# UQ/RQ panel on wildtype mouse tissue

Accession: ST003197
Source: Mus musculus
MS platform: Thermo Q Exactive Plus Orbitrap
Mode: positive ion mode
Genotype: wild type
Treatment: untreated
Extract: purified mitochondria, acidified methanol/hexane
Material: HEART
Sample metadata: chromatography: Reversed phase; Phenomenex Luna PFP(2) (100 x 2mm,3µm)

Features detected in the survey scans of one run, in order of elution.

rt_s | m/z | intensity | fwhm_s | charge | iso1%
392 | 609.610 | 2.4e4 | 9 | - | -
392 | 832.634 | 2.0e4 | 45 | - | -
393 | 987.717 | 2.6e4 | 13 | 1 | 75
393 | 671.621 | 2.2e4 | 29 | 1 | 24
394 | 683.639 | 4.0e4 | 32 | - | -
394 | 647.198 | 2.9e4 | 22 | - | -
394 | 987.707 | 2.1e4 | 5 | 1 | 93
394 | 673.537 | 1.8e4 | 6 | - | -
394 | 936.840 | 1.8e4 | 4 | - | -
394 | 751.528 | 1.8e4 | 10 | - | -
395 | 952.835 | 6.3e4 | 22 | 1 | 47
395 | 608.603 | 3.1e4 | 20 | - | -
395 | 609.601 | 2.2e4 | 30 | - | -
395 | 870.720 | 1.7e4 | 9 | - | -
395 | 911.801 | 1.6e4 | 4 | - | -
395 | 689.521 | 1.8e4 | 15 | - | -
396 | 733.558 | 1.9e4 | 12 | - | -
396 | 885.699 | 1.7e4 | 22 | - | -
397 | 927.823 | 3.1e4 | 15 | - | -
397 | 836.585 | 2.2e4 | 34 | - | -
397 | 989.703 | 1.9e4 | 5 | - | -
398 | 961.695 | 2.2e4 | 6 | - | -
398 | 645.509 | 1.7e4 | 8 | - | -
398 | 649.442 | 1.7e4 | 12 | - | -
399 | 907.707 | 3.4e4 | 6 | 1 | 67
399 | 912.813 | 3.2e4 | 10 | - | -
400 | 886.797 | 6.1e4 | 7 | 1 | 63
400 | 891.739 | 3.8e4 | 6 | - | -
400 | 917.725 | 2.4e4 | 7 | - | -
400 | 933.707 | 1.9e4 | 8 | - | -
400 | 935.698 | 1.7e4 | 7 | - | -
400 | 879.626 | 7.2e4 | 18 | 1 | 66
400 | 664.623 | 5.6e4 | 30 | 1 | 45
400 | 636.599 | 4.1e4 | 20 | - | -
400 | 867.696 | 2.3e4 | 4 | - | -
400 | 883.679 | 2.0e4 | 9 | 1 | 74
400 | 762.559 | 1.8e4 | 16 | - | -
400 | 727.464 | 1.8e4 | 13 | - | -
400 | 622.620 | 1.8e4 | 20 | - | -
401 | 860.775 | 6.9e4 | 6 | 1 | 64
401 | 865.730 | 4.3e4 | 7 | 1 | 75
401 | 862.792 | 2.1e4 | 10 | 2 | 53
401 | 692.618 | 2.0e4 | 12 | - | -
401 | 882.682 | 1.9e4 | 11 | - | -
401 | 689.526 | 1.9e4 | 10 | - | -
401 | 931.746 | 1.9e4 | 4 | - | -
401 | 686.408 | 4.7e4 | 11 | 1 | 38
401 | 631.623 | 3.7e4 | 11 | - | -
401 | 818.474 | 2.0e4 | 50 | - | -
402 | 834.762 | 4.5e4 | 7 | 1 | 72
402 | 839.719 | 3.4e4 | 8 | 1 | 64
402 | 917.714 | 2.2e4 | 4 | - | -
402 | 855.692 | 2.1e4 | 3 | - | -
403 | 652.634 | 2.5e4 | 29 | - | -
403 | 952.302 | 4.6e4 | 6 | 1 | 85
403 | 975.766 | 1.9e4 | 6 | - | -
403 | 666.459 | 1.6e4 | 16 | - | -
404 | 705.511 | 1.6e4 | 26 | - | -
405 | 808.752 | 1.9e4 | 7 | 1 | 72
405 | 605.619 | 1.6e4 | 10 | - | -
405 | 981.788 | 6.0e4 | 9 | 1 | 66
405 | 686.544 | 2.9e4 | 14 | - | -
405 | 797.538 | 1.7e4 | 7 | - | -
406 | 611.589 | 4.2e4 | 16 | - | -
406 | 997.763 | 3.8e4 | 10 | 1 | 74
406 | 811.563 | 1.8e4 | 27 | - | -
406 | 751.519 | 1.6e4 | 4 | - | -
406 | 604.609 | 4.1e4 | 21 | - | -
406 | 770.747 | 3.4e4 | 4 | 1 | 62
406 | 953.852 | 2.4e4 | 12 | 1 | 54
406 | 710.509 | 2.2e4 | 16 | - | -
406 | 979.861 | 2.0e4 | 9 | - | -
406 | 717.554 | 1.9e4 | 39 | - | -
406 | 917.701 | 1.8e4 | 11 | - | -
406 | 863.608 | 1.7e4 | 4 | - | -
406 | 619.434 | 1.7e4 | 9 | - | -
406 | 721.496 | 1.6e4 | 24 | - | -
407 | 731.500 | 1.7e4 | 17 | - | -
408 | 689.534 | 2.5e4 | 7 | - | -
408 | 645.502 | 2.4e4 | 62 | - | -
408 | 868.713 | 1.8e4 | 8 | - | -
409 | 767.530 | 2.2e4 | 31 | - | -
410 | 774.588 | 2.0e4 | 42 | - | -
411 | 791.555 | 2.0e4 | 73 | - | -
411 | 994.765 | 1.6e4 | 9 | - | -
412 | 963.715 | 5.7e4 | 11 | 1 | 86
412 | 990.732 | 2.3e4 | 14 | 1 | 73
412 | 790.587 | 2.1e4 | 79 | - | -
412 | 751.526 | 1.9e4 | 8 | - | -
412 | 989.722 | 1.8e4 | 10 | - | -
413 | 649.433 | 2.2e4 | 20 | - | -
413 | 949.765 | 2.1e4 | 5 | - | -
413 | 643.523 | 1.6e4 | 7 | - | -
413 | 797.530 | 1.6e4 | 7 | - | -
414 | 602.521 | 2.0e4 | 6 | - | -
414 | 689.526 | 1.8e4 | 30 | - | -
414 | 674.507 | 1.7e4 | 50 | - | -
414 | 858.656 | 1.6e4 | 5 | - | -
414 | 601.531 | 4.9e4 | 4 | - | -
414 | 898.730 | 4.6e4 | 9 | - | -
415 | 937.699 | 5.2e4 | 13 | 1 | 75
416 | 686.396 | 4.3e4 | 15 | - | -
416 | 669.428 | 3.3e4 | 76 | - | -
416 | 748.549 | 2.9e4 | 45 | - | -
416 | 904.846 | 2.0e4 | 12 | - | -
416 | 649.442 | 1.7e4 | 9 | - | -
417 | 872.708 | 2.5e4 | 10 | - | -
417 | 767.532 | 2.5e4 | 57 | - | -
417 | 914.729 | 1.7e4 | 3 | - | -
417 | 686.542 | 2.8e4 | 42 | 1 | 57
418 | 753.502 | 2.3e4 | 5 | - | -
418 | 677.475 | 2.0e4 | 15 | - | -
418 | 693.461 | 1.7e4 | 4 | - | -
418 | 647.460 | 1.6e4 | 11 | - | -
419 | 656.524 | 1.6e4 | 33 | - | -
419 | 911.686 | 5.0e4 | 13 | - | -
420 | 958.787 | 3.2e4 | 15 | 1 | 43
420 | 792.577 | 2.2e4 | 15 | - | -
420 | 751.535 | 1.9e4 | 12 | - | -
421 | 885.687 | 2.6e4 | 14 | 1 | 61
421 | 913.683 | 2.6e4 | 6 | - | -
421 | 983.817 | 2.4e4 | 13 | 1 | 85
421 | 700.557 | 1.9e4 | 23 | 1 | 57
421 | 854.583 | 1.8e4 | 69 | - | -
421 | 601.472 | 1.6e4 | 7 | - | -
422 | 983.807 | 3.2e4 | 10 | 1 | 66
422 | 617.469 | 1.9e4 | 88 | - | -
422 | 957.789 | 4.8e4 | 17 | - | -
422 | 631.639 | 3.9e4 | 26 | - | -
422 | 893.702 | 3.5e4 | 16 | - | -
422 | 912.690 | 3.1e4 | 11 | - | -
422 | 669.420 | 2.7e4 | 7 | - | -
422 | 886.678 | 2.1e4 | 3 | - | -
422 | 791.545 | 2.0e4 | 12 | - | -
422 | 964.694 | 1.9e4 | 4 | - | -
422 | 920.712 | 1.7e4 | 5 | - | -
422 | 898.751 | 1.7e4 | 4 | - | -
422 | 749.549 | 1.6e4 | 34 | - | -
423 | 880.622 | 3.2e4 | 2 | - | -
423 | 978.858 | 3.0e4 | 9 | - | -
423 | 814.642 | 1.7e4 | 21 | - | -
423 | 602.591 | 1.7e4 | 12 | - | -
425 | 714.644 | 4.1e4 | 9 | 1 | 50
425 | 604.608 | 3.8e4 | 24 | - | -
425 | 792.587 | 3.1e4 | 9 | - | -
425 | 648.631 | 2.2e4 | 18 | 1 | 39
425 | 665.626 | 2.0e4 | 10 | - | -
425 | 649.438 | 2.0e4 | 41 | - | -
425 | 659.513 | 1.9e4 | 19 | - | -
425 | 880.764 | 3.1e4 | 3 | - | -
425 | 979.867 | 2.3e4 | 12 | - | -
425 | 746.563 | 1.8e4 | 17 | - | -
427 | 952.840 | 5.8e4 | 14 | 1 | 85
427 | 686.410 | 4.7e4 | 30 | - | -
427 | 973.763 | 4.3e4 | 14 | 1 | 65
427 | 753.513 | 2.8e4 | 25 | 1 | 36
427 | 863.620 | 1.9e4 | 22 | - | -
427 | 744.582 | 1.9e4 | 34 | - | -
427 | 664.618 | 3.6e4 | 4 | - | -
427 | 618.626 | 3.0e4 | 35 | - | -
427 | 652.631 | 2.5e4 | 22 | - | -
427 | 645.499 | 2.1e4 | 11 | - | -
427 | 710.666 | 1.9e4 | 23 | - | -
427 | 797.541 | 1.6e4 | 13 | - | -
428 | 633.643 | 3.3e4 | 42 | - | -
428 | 910.706 | 1.9e4 | 5 | - | -
428 | 883.678 | 1.8e4 | 9 | - | -
428 | 832.647 | 1.6e4 | 3 | - | -
429 | 781.747 | 2.3e4 | 7 | - | -
429 | 858.667 | 1.8e4 | 26 | 1 | 64
429 | 819.593 | 1.8e4 | 4 | - | -
430 | 915.840 | 2.1e4 | 7 | - | -
430 | 759.758 | 1.7e4 | 9 | - | -
430 | 611.614 | 2.5e4 | 30 | - | -
430 | 793.589 | 2.0e4 | 17 | - | -
430 | 924.784 | 1.6e4 | 6 | - | -
431 | 894.750 | 3.8e4 | 7 | - | -
431 | 919.731 | 3.4e4 | 11 | - | -
431 | 935.727 | 3.2e4 | 10 | 1 | 48
431 | 863.611 | 2.2e4 | 11 | - | -
431 | 912.713 | 1.7e4 | 10 | - | -
431 | 774.573 | 1.7e4 | 8 | - | -
432 | 879.617 | 7.0e4 | 11 | - | -
432 | 914.830 | 3.4e4 | 10 | - | -
432 | 776.788 | 2.8e4 | 11 | 1 | 57
432 | 836.577 | 1.9e4 | 8 | - | -
432 | 920.716 | 1.8e4 | 6 | - | -
432 | 814.642 | 1.8e4 | 40 | 1 | 51
432 | 948.731 | 1.7e4 | 6 | - | -
432 | 888.805 | 6.4e4 | 9 | 1 | 61
432 | 832.633 | 1.7e4 | 21 | - | -
432 | 916.841 | 1.6e4 | 7 | - | -
433 | 893.752 | 5.5e4 | 4 | - | -
433 | 909.721 | 5.0e4 | 8 | 1 | 62
433 | 881.619 | 2.2e4 | 9 | - | -
433 | 717.556 | 1.9e4 | 58 | - | -
433 | 744.580 | 1.8e4 | 32 | - | -
433 | 705.510 | 1.6e4 | 8 | - | -
433 | 693.461 | 1.6e4 | 12 | - | -
434 | 867.745 | 4.9e4 | 9 | 1 | 74
435 | 862.788 | 5.5e4 | 9 | 1 | 58
435 | 883.704 | 4.3e4 | 10 | 1 | 69
435 | 920.705 | 1.7e4 | 5 | - | -
435 | 631.541 | 1.7e4 | 21 | - | -
435 | 659.507 | 1.6e4 | 9 | - | -
436 | 919.717 | 3.3e4 | 15 | - | -
436 | 631.626 | 2.4e4 | 11 | - | -
437 | 841.732 | 2.3e4 | 6 | - | -
438 | 836.773 | 3.1e4 | 9 | 1 | 75
438 | 952.847 | 2.5e4 | 14 | - | -
438 | 864.791 | 2.0e4 | 14 | 1 | 49
438 | 841.723 | 1.9e4 | 10 | - | -
438 | 894.717 | 1.7e4 | 6 | - | -
439 | 645.508 | 1.7e4 | 6 | - | -
440 | 682.482 | 1.9e4 | 10 | - | -
440 | 631.540 | 1.9e4 | 12 | - | -
440 | 858.677 | 1.8e4 | 10 | - | -
440 | 935.710 | 1.7e4 | 4 | - | -
441 | 682.490 | 2.1e4 | 33 | - | -
441 | 631.551 | 2.0e4 | 4 | - | -
441 | 880.609 | 1.9e4 | 40 | - | -
441 | 772.754 | 2.8e4 | 7 | - | -
441 | 793.595 | 2.2e4 | 12 | - | -
441 | 648.465 | 1.6e4 | 6 | - | -
441 | 605.417 | 1.6e4 | 9 | - | -
442 | 978.863 | 3.1e4 | 15 | 1 | 83
442 | 858.665 | 1.8e4 | 15 | - | -
442 | 793.605 | 1.7e4 | 6 | - | -
443 | 792.582 | 2.4e4 | 19 | - | -
443 | 601.466 | 1.9e4 | 20 | - | -
443 | 693.452 | 1.6e4 | 12 | - | -
444 | 760.588 | 2.1e4 | 5 | - | -
445 | 601.474 | 2.2e4 | 4 | - | -
445 | 954.856 | 2.1e4 | 14 | - | -
445 | 973.759 | 1.6e4 | 7 | - | -
445 | 819.603 | 1.8e4 | 23 | - | -
445 | 894.700 | 1.7e4 | 10 | - | -
445 | 867.690 | 1.6e4 | 10 | - | -
446 | 648.474 | 1.6e4 | 4 | - | -
446 | 689.531 | 1.6e4 | 6 | - | -
447 | 710.509 | 2.0e4 | 45 | - | -
447 | 673.530 | 1.9e4 | 44 | - | -
447 | 690.526 | 1.9e4 | 33 | - | -
447 | 643.367 | 1.9e4 | 25 | - | -
447 | 991.741 | 1.8e4 | 14 | - | -
447 | 777.581 | 1.7e4 | 34 | - | -
448 | 951.784 | 2.9e4 | 7 | - | -
448 | 730.562 | 2.7e4 | 54 | - | -
448 | 992.744 | 2.4e4 | 13 | - | -
448 | 975.769 | 2.3e4 | 15 | 1 | 52
448 | 677.473 | 2.2e4 | 9 | - | -
448 | 751.524 | 1.8e4 | 15 | - | -
449 | 959.800 | 2.4e4 | 10 | 1 | 60
449 | 746.562 | 2.0e4 | 15 | - | -
449 | 965.727 | 4.1e4 | 14 | - | -
449 | 935.812 | 2.7e4 | 8 | - | -
449 | 753.513 | 2.7e4 | 55 | - | -
449 | 967.722 | 2.4e4 | 15 | 1 | 63
449 | 601.460 | 1.6e4 | 3 | - | -
450 | 633.455 | 1.7e4 | 31 | - | -
451 | 966.729 | 3.2e4 | 15 | - | -
453 | 626.671 | 2.7e4 | 33 | - | -
453 | 614.484 | 3.4e4 | 108 | - | -
453 | 941.713 | 2.7e4 | 22 | - | -
453 | 788.621 | 2.3e4 | 8 | - | -
453 | 611.604 | 1.9e4 | 6 | - | -
453 | 733.561 | 1.9e4 | 10 | - | -
453 | 775.581 | 1.7e4 | 33 | - | -
453 | 666.467 | 1.6e4 | 16 | - | -
454 | 792.578 | 2.2e4 | 25 | - | -
454 | 920.704 | 2.1e4 | 42 | - | -
454 | 605.410 | 1.8e4 | 7 | - | -
454 | 939.712 | 4.6e4 | 15 | - | -
454 | 686.531 | 2.9e4 | 4 | - | -
454 | 884.787 | 2.2e4 | 5 | - | -
454 | 774.577 | 1.9e4 | 15 | - | -
454 | 832.641 | 1.8e4 | 17 | - | -
454 | 818.607 | 1.6e4 | 48 | - | -
456 | 879.614 | 2.2e4 | 6 | - | -
456 | 700.556 | 1.9e4 | 16 | - | -
456 | 790.589 | 1.6e4 | 29 | - | -
456 | 689.526 | 1.9e4 | 8 | - | -
456 | 677.484 | 1.6e4 | 5 | - | -
457 | 666.460 | 1.9e4 | 7 | - | -
457 | 879.828 | 2.6e4 | 9 | - | -
457 | 733.548 | 1.7e4 | 6 | - | -
458 | 940.716 | 3.0e4 | 19 | - | -
458 | 914.705 | 2.2e4 | 14 | - | -
460 | 673.535 | 1.9e4 | 9 | - | -
460 | 911.714 | 1.6e4 | 7 | - | -
461 | 631.540 | 2.0e4 | 8 | - | -
461 | 917.705 | 1.7e4 | 22 | 1 | 62
461 | 913.703 | 3.7e4 | 16 | - | -
461 | 701.408 | 2.7e4 | 15 | - | -
461 | 710.499 | 1.8e4 | 4 | - | -
461 | 814.652 | 1.6e4 | 6 | - | -
461 | 885.690 | 1.6e4 | 5 | - | -
462 | 793.598 | 2.3e4 | 29 | - | -
462 | 915.692 | 1.8e4 | 8 | - | -
462 | 705.519 | 1.6e4 | 7 | - | -
463 | 788.897 | 2.1e4 | 54 | - | -
463 | 693.468 | 1.7e4 | 19 | - | -
464 | 819.596 | 1.7e4 | 18 | - | -
465 | 673.526 | 1.8e4 | 17 | - | -
467 | 790.583 | 1.8e4 | 20 | - | -
467 | 980.865 | 1.8e4 | 19 | - | -
467 | 909.674 | 1.6e4 | 4 | - | -
470 | 666.465 | 2.0e4 | 28 | - | -
470 | 677.479 | 1.7e4 | 10 | - | -
471 | 682.485 | 2.2e4 | 49 | - | -
472 | 700.558 | 1.8e4 | 22 | 1 | 49
472 | 913.715 | 1.8e4 | 6 | 1 | 59
472 | 649.432 | 1.7e4 | 10 | - | -
472 | 916.843 | 2.5e4 | 13 | 1 | 42
472 | 922.739 | 2.1e4 | 15 | - | -
472 | 601.467 | 1.9e4 | 27 | - | -
473 | 937.735 | 2.1e4 | 15 | - | -
475 | 690.529 | 1.7e4 | 12 | - | -
475 | 879.606 | 2.6e4 | 7 | - | -
475 | 639.617 | 2.6e4 | 6 | - | -
476 | 911.726 | 3.0e4 | 16 | 1 | 72
476 | 894.704 | 1.9e4 | 20 | - | -
477 | 638.615 | 4.3e4 | 31 | - | -
477 | 890.819 | 3.3e4 | 13 | - | -
477 | 891.836 | 1.9e4 | 10 | - | -
478 | 895.734 | 5.0e4 | 7 | 1 | 56
478 | 686.416 | 3.5e4 | 8 | - | -
478 | 702.535 | 2.6e4 | 163 | - | -
478 | 605.416 | 1.7e4 | 25 | - | -
478 | 851.805 | 1.7e4 | 9 | - | -
478 | 667.641 | 2.1e4 | 21 | - | -
478 | 639.605 | 2.0e4 | 13 | - | -
478 | 924.760 | 1.9e4 | 4 | - | -
479 | 697.655 | 3.4e4 | 31 | - | -
479 | 980.869 | 1.8e4 | 15 | - | -
479 | 832.639 | 1.6e4 | 7 | - | -
480 | 788.618 | 2.0e4 | 32 | - | -
480 | 689.530 | 1.9e4 | 22 | - | -
480 | 730.562 | 2.4e4 | 16 | - | -
480 | 726.451 | 1.7e4 | 7 | - | -
481 | 701.408 | 3.2e4 | 16 | - | -
481 | 661.505 | 2.3e4 | 37 | - | -
481 | 909.687 | 2.2e4 | 21 | - | -
481 | 924.768 | 1.9e4 | 5 | - | -
481 | 913.727 | 1.7e4 | 2 | 1 | 61
481 | 777.577 | 1.9e4 | 12 | - | -
481 | 643.366 | 1.9e4 | 3 | - | -
481 | 746.564 | 1.6e4 | 6 | - | -
481 | 677.483 | 1.8e4 | 17 | - | -
481 | 710.501 | 1.8e4 | 10 | - | -
482 | 879.618 | 3.1e4 | 19 | 1 | 66
482 | 642.505 | 2.9e4 | 1 | - | -
482 | 981.874 | 1.6e4 | 3 | - | -
482 | 649.441 | 1.7e4 | 15 | - | -
482 | 640.591 | 4.1e4 | 86 | - | -
482 | 601.465 | 2.0e4 | 2 | - | -
482 | 896.725 | 3.2e4 | 1 | - | -
482 | 893.700 | 2.9e4 | 45 | - | -
482 | 869.719 | 2.5e4 | 5 | 1 | 65
482 | 883.679 | 1.6e4 | 14 | - | -
482 | 879.831 | 1.7e4 | 3 | - | -
483 | 690.526 | 1.9e4 | 6 | - | -
483 | 819.596 | 1.7e4 | 3 | - | -
483 | 907.640 | 1.7e4 | 13 | - | -
483 | 892.847 | 1.6e4 | 4 | - | -
483 | 639.603 | 1.9e4 | 4 | - | -
483 | 673.536 | 1.7e4 | 1 | - | -
483 | 649.433 | 1.7e4 | 3 | - | -
483 | 865.812 | 1.6e4 | 4 | - | -
483 | 864.801 | 2.7e4 | 11 | - | -
483 | 750.530 | 2.1e4 | 2 | - | -
484 | 893.696 | 3.9e4 | 20 | 1 | 62
484 | 896.723 | 3.4e4 | 16 | - | -
484 | 885.713 | 2.8e4 | 9 | 1 | 62
484 | 774.446 | 2.1e4 | 3 | - | -
484 | 858.662 | 1.6e4 | 21 | 1 | 59
484 | 686.411 | 3.9e4 | 17 | - | -
484 | 879.613 | 2.8e4 | 1 | - | -
484 | 793.599 | 2.3e4 | 16 | - | -
484 | 788.615 | 2.0e4 | 4 | - | -
484 | 907.649 | 1.9e4 | 1 | - | -
484 | 751.534 | 1.8e4 | 2 | - | -
484 | 643.518 | 1.8e4 | 87 | - | -
484 | 790.587 | 1.6e4 | 5 | - | -
484 | 605.417 | 2.0e4 | 11 | - | -
484 | 836.580 | 1.9e4 | 52 | - | -
484 | 867.685 | 1.8e4 | 23 | - | -
484 | 884.696 | 1.7e4 | 2 | - | -
484 | 775.577 | 1.7e4 | 6 | - | -
484 | 818.470 | 1.7e4 | 4 | - | -
484 | 659.514 | 1.6e4 | 7 | - | -
484 | 757.465 | 1.6e4 | 22 | - | -
485 | 746.564 | 1.8e4 | 12 | - | -
485 | 907.629 | 1.7e4 | 2 | - | -
485 | 707.491 | 1.7e4 | 3 | - | -
485 | 750.524 | 2.3e4 | 40 | - | -
485 | 932.878 | 1.6e4 | 2 | - | -
486 | 601.469 | 1.7e4 | 1 | - | -
486 | 704.510 | 2.1e4 | 2 | - | -
486 | 885.706 | 1.9e4 | 7 | - | -
